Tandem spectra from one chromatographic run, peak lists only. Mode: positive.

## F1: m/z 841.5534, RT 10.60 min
strong (>30%): 705.5746 706.5799
medium (5-30%): 158.9642 707.5760 782.5425
weak (<5%): 146.9836

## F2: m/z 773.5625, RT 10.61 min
strong (>30%): 705.5718 706.5769
medium (5-30%): 184.0736 707.5801

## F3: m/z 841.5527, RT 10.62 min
strong (>30%): 705.5795 706.5868
medium (5-30%): 158.9671 707.5846 782.5745
weak (<5%): 723.4777

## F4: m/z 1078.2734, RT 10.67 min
strong (>30%): 1078.2739
medium (5-30%): 158.9671 167.0580 226.9536 239.0980 299.0762 355.0733 356.0724 357.0753 359.0161 360.0206 361.0276 371.1057 429.0730 430.0881 431.0963 445.1191 625.4839 705.5583 749.5038 782.5699 808.5828

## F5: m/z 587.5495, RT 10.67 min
strong (>30%): 587.5417
weak (<5%): 216.9310

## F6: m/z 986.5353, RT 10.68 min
strong (>30%): 782.5688 783.5717
medium (5-30%): 146.9586 146.9906 226.9512 299.0623 355.0639 430.0934 467.2553 577.5206 599.3826 599.4894 600.4160 600.4915 723.4978 724.4141 724.5054 782.4542 783.4363 784.5784 785.5743 850.5784

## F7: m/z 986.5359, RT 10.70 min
strong (>30%): 782.5681 783.5748
medium (5-30%): 146.9482 146.9866 164.9954 226.9515 300.0659 577.5093 599.4984 723.4914 724.4977 782.4679 784.5671
weak (<5%): 147.0698 600.4429 782.3978 783.3654 784.4698 850.5667 852.5455

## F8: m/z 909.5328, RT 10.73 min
strong (>30%): 226.9518
medium (5-30%): 146.9854 158.9665 228.9587 299.0229 362.9245 578.5171 599.4997 600.5037 704.6415 705.5677 705.5866 706.5892 724.4985 782.4980 782.5751 783.5811

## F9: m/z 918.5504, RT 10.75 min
strong (>30%): 146.9860 723.4961 782.5721
medium (5-30%): 265.2527 467.2430 577.5099 599.3299 599.3815 599.4663 599.5034 600.4936 724.5004 783.4652 783.5688 784.5655
weak (<5%): 577.4543 782.3671 850.5558

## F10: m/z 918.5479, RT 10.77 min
strong (>30%): 146.9849 599.5032 723.5009 782.5668 783.5773
medium (5-30%): 577.5110 579.5200 600.4501 600.5045 724.4511 724.5023 725.4963 783.4376 784.5795
weak (<5%): 164.9942 578.4836 599.3944 601.4991 782.4411 915.2005 916.1849

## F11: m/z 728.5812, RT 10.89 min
strong (>30%): 660.5905 661.5936
medium (5-30%): 660.5027 661.4850 662.5978 685.4356 686.4368
weak (<5%): 662.5363

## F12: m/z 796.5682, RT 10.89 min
strong (>30%): 660.5907 661.5909
medium (5-30%): 146.9864 184.0789 611.4865 612.5099 660.4626 661.4506 662.6010 662.8121
weak (<5%): 106.9731 415.0418 660.3812 660.4240 723.4699 729.5807 794.7535

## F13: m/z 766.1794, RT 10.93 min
strong (>30%): 763.1765 764.1826 766.1750
medium (5-30%): 146.9825 184.0772 185.0769 226.9521 302.0534 360.0369
weak (<5%): 186.0859 225.0499 239.0918 300.0613 303.0639 417.0298 762.9802

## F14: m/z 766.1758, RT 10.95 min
strong (>30%): 184.0762 763.1830 764.1830 766.1774
medium (5-30%): 185.0802 226.9484 230.2633 239.0978 301.0656 357.0684 433.0691 599.3354
weak (<5%): 186.0784 188.0821

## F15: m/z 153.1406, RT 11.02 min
strong (>30%): 153.1415
medium (5-30%): 96.0875 97.0802 113.1019

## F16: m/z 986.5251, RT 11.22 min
strong (>30%): 782.5684 783.5589
medium (5-30%): 146.9828 299.0573 356.0661 357.0733 371.0991 599.5044 600.4108 601.4902 723.4954 724.4141 724.5005 782.4771 784.5086 784.5698 850.5516
weak (<5%): 355.0626 600.5027 814.6796

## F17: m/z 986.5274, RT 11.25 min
strong (>30%): 782.5641 783.5704
medium (5-30%): 146.9845 226.9410 294.9217 297.0777 299.0758 300.0637 316.0912 355.0581 356.0492 359.0185 371.0833 577.4889 599.4966 600.4670 723.4594 724.4578 783.3609 784.4902 784.5735 850.5643

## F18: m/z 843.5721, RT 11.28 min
strong (>30%): 707.5964 708.5950
medium (5-30%): 158.9678 705.5762 707.4467 709.6073
weak (<5%): 706.5908 710.5840

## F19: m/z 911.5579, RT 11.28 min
strong (>30%): 158.9661 226.9534 707.5933
medium (5-30%): 226.8961 708.5897
weak (<5%): 709.5920 709.6253

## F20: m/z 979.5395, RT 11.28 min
strong (>30%): 158.9629 226.9518 294.9374
medium (5-30%): 355.0728 371.0984 707.5814 708.5930 782.5748
weak (<5%): 146.9857 227.9615 228.9603 709.5960

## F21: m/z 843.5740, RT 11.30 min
strong (>30%): 707.5986 708.6013
medium (5-30%): 158.9689 709.6030

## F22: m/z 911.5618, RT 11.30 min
strong (>30%): 158.9676 226.9515 707.5944
medium (5-30%): 477.1349 708.5098 708.6006

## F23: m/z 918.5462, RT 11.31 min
strong (>30%): 146.9848 599.4958 723.4926 782.5642
medium (5-30%): 147.9867 577.4861 577.5300 578.5226 600.4982 681.5763 682.5852 708.6202 721.4929 723.3095 723.4323 724.4900 782.4473 783.5789 784.5374 784.5999 785.3857 850.5461

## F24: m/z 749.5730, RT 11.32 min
strong (>30%): 681.5828 682.5778
medium (5-30%): 184.0794 679.5902 681.4022 682.4869 683.5860
weak (<5%): 270.9840 474.9977 682.3416 684.5560

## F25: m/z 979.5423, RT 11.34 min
strong (>30%): 226.9534 294.9398
medium (5-30%): 158.9673 707.6055 708.5856
weak (<5%): 355.0746 429.0971

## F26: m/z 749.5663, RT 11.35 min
strong (>30%): 681.5770 682.5934
medium (5-30%): 184.0773 185.0755 679.5914 682.4663 683.5720 699.5784
weak (<5%): 343.2289 351.1192 409.0102 567.5261

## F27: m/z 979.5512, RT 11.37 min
strong (>30%): 226.9543 294.9398
medium (5-30%): 158.9674 227.9607 707.5541 782.5603
weak (<5%): 299.0601 345.0121 708.5536 708.6105 976.2010

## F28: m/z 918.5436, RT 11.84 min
strong (>30%): 146.9842 599.5024 723.4980 782.5674 783.5779
medium (5-30%): 226.9501 577.4894 577.5316 578.5136 599.4098 600.4617 600.5066 723.3796 724.4960 725.4949 782.4797 784.5647
weak (<5%): 441.2433 478.3372 577.4554 601.5072

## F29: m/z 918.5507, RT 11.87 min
strong (>30%): 146.9824 723.4973 782.5645 783.5733
medium (5-30%): 146.9574 577.4958 578.5076 599.4968 600.5052 722.5030 723.3724 724.4543 724.4994 725.4990 783.4897 784.5763 785.5321
weak (<5%): 164.9957 599.3736 600.6155 724.3959

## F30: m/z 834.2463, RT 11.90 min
strong (>30%): 167.0588 239.0961 299.0620 355.0728 356.0748
medium (5-30%): 149.0473 184.0772 221.0890 225.0459 240.0998 241.0951 285.0079 300.0644 301.0596 344.9779 357.0622 359.0292 360.0261 373.0748 415.0404 503.1087 649.5197

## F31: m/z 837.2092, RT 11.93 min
strong (>30%): 226.9528 837.2056
medium (5-30%): 167.0544 168.0558 184.0782 225.0467 226.0313 239.0953 240.0836 241.0909 285.0127 299.0681 300.0677 301.0695 355.0758 356.0712 357.0636 358.9983 359.0397 360.0315 361.0302 417.0291

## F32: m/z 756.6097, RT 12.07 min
strong (>30%): 184.0748
medium (5-30%): 688.6262 689.6258
weak (<5%): 690.6214

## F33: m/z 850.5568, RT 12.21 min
strong (>30%): 146.9843 599.5032 723.4937 782.5674 783.5719
medium (5-30%): 577.5214 578.5237 600.5054 724.4996 725.4954 784.5712
weak (<5%): 164.9975 226.9492

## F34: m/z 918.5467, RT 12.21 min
strong (>30%): 146.9850 599.5018 723.4990 782.5652 783.5694
medium (5-30%): 226.9545 577.5180 600.4949 724.4943 784.5751
weak (<5%): 725.4959 782.3784 783.4379

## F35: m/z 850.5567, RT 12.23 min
strong (>30%): 146.9846 599.4991 723.4950 782.5672 783.5717
medium (5-30%): 577.5223 578.5140 600.5038 724.4984 725.5090 784.5723
weak (<5%): 226.9509

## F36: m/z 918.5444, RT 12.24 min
strong (>30%): 146.9846 599.5023 723.4965 782.5679 783.5720
medium (5-30%): 226.9550 577.5217 600.4474 600.5010 601.5090 724.5001 782.4388 784.5729
weak (<5%): 578.5278 724.4115 725.5146

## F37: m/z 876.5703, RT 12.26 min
strong (>30%): 146.9851 625.5195 749.5065 808.5848 809.5781
medium (5-30%): 158.9708 200.9541 226.9515 336.9210 362.9250 430.9088 498.8737 603.5336 604.5267 625.4257 626.5213 750.5226 751.5121 782.5616 808.3896 810.5740 811.5969

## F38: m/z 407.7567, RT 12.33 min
strong (>30%): 163.0197 184.0771 335.1667 355.1923
medium (5-30%): 125.0000 157.0192 174.9937 181.0271 185.0085 187.0090 189.0049 199.0281 203.0226 205.0166 240.1002 330.0379 333.1500 337.1805 347.1872 353.1828 354.1932 356.1993

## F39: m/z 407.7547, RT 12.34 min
strong (>30%): 335.1643 355.1941
medium (5-30%): 125.0006 163.0186 167.0376 174.9791 174.9954 181.0283 181.0549 184.0749 185.0136 189.0107 191.0077 199.0271 203.0190 256.0046 333.1523 336.1727 337.1820 353.1769 354.1916 356.1905

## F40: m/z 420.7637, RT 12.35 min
strong (>30%): 163.0192 184.0761 203.0272 335.1683 339.2209 355.1948 357.2248
medium (5-30%): 124.9986 164.0237 181.0302 189.0036 205.0192 321.2053 331.2192 333.1411 336.1645 337.1728 340.2251 353.1761 356.2010 362.2419 419.2604

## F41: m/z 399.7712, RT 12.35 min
strong (>30%): 339.2184 357.2299
medium (5-30%): 115.9626 125.0070 133.9791 163.0177 181.0284 184.0744 313.1984 321.2104 331.2183 332.2213 340.2258 358.2011 358.2371 362.2313 363.2351
weak (<5%): 149.9860 295.1943

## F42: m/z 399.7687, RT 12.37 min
strong (>30%): 339.2181 357.2312
medium (5-30%): 125.0005 133.9759 163.0178 181.0291 184.0761 321.2123 331.2164 340.2170 358.2344 362.2269
weak (<5%): 313.2076 380.2490

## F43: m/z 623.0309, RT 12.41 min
strong (>30%): 477.9903 540.0063 623.0341
medium (5-30%): 125.9965 289.9426 311.9527 331.9522 351.9597 393.9683 395.9633 413.9818 415.9729 455.9861 475.9928 476.9894 494.0086 541.0030 558.0132
weak (<5%): 290.9301 329.9630 373.9648 602.0233

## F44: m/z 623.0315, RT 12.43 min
strong (>30%): 477.9892 540.0056 558.0149 623.0324
medium (5-30%): 204.9783 269.9247 287.9428 289.9432 291.9398 309.9470 331.9542 333.9519 351.9613 393.9685 395.9606 413.9728 415.9753 455.9906 457.9956 475.9948 478.9798 541.0057

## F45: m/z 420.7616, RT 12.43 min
strong (>30%): 335.1679 339.2183 355.1938 357.2330
medium (5-30%): 125.0036 163.0196 184.0777 241.0562 256.0066 313.2042 321.2032 331.2169 333.1598 336.1678 337.1894 340.2192 353.1795 356.1847 358.2323 362.2360 375.2227 419.2562

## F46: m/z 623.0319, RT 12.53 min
strong (>30%): 477.9900 540.0054 558.0161 623.0313
medium (5-30%): 125.9933 287.9465 289.9435 290.9308 291.9399 309.9515 331.9544 333.9571 351.9586 353.9582 393.9676 413.9713 415.9731 455.9875 457.9836 475.9912 478.9950 541.0120

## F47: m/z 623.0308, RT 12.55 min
strong (>30%): 477.9884 540.0061 558.0165 623.0341
medium (5-30%): 125.9923 289.9424 331.9540 333.9486 351.9596 353.9572 373.9576 393.9676 395.9718 413.9755 415.9739 455.9889 457.9865 475.9973 478.9854 541.0131
weak (<5%): 287.9533 291.9337

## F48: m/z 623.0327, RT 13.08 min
strong (>30%): 477.9879 540.0060 558.0168 623.0318
medium (5-30%): 287.9443 289.9425 290.9300 329.9595 331.9531 351.9611 373.9631 393.9705 395.9664 413.9758 415.9719 455.9877 457.9787 475.9946 478.9894 541.0090
weak (<5%): 269.9403 291.9367

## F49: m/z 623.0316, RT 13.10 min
strong (>30%): 477.9886 540.0071 558.0160 623.0316
medium (5-30%): 269.9392 287.9474 289.9463 290.9290 331.9561 351.9602 353.9564 373.9604 393.9694 413.9784 415.9719 455.9859 457.9812 475.9938 541.0132 559.0214
weak (<5%): 329.9615 391.9767

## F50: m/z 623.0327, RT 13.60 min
strong (>30%): 477.9909 540.0069 558.0149 623.0333
medium (5-30%): 287.9483 289.9448 291.9418 331.9529 333.9485 351.9570 353.9539 393.9724 413.9747 415.9710 455.9839 457.9856 475.9910 478.9937 541.0059 559.0163
weak (<5%): 329.9584 352.9489

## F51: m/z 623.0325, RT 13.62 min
strong (>30%): 477.9907 540.0079 558.0178 623.0319
medium (5-30%): 247.9348 289.9406 329.9594 331.9554 333.9509 351.9631 353.9567 373.9669 393.9712 413.9785 415.9711 455.9876 457.9861 475.9933 478.9746 541.0135
weak (<5%): 269.9379 416.9562

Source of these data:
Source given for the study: animalia
Acquired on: maXis
Preparation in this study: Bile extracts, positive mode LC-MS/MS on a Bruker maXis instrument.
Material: bile
Method: positive mode LC-MS/MS, maXis
Data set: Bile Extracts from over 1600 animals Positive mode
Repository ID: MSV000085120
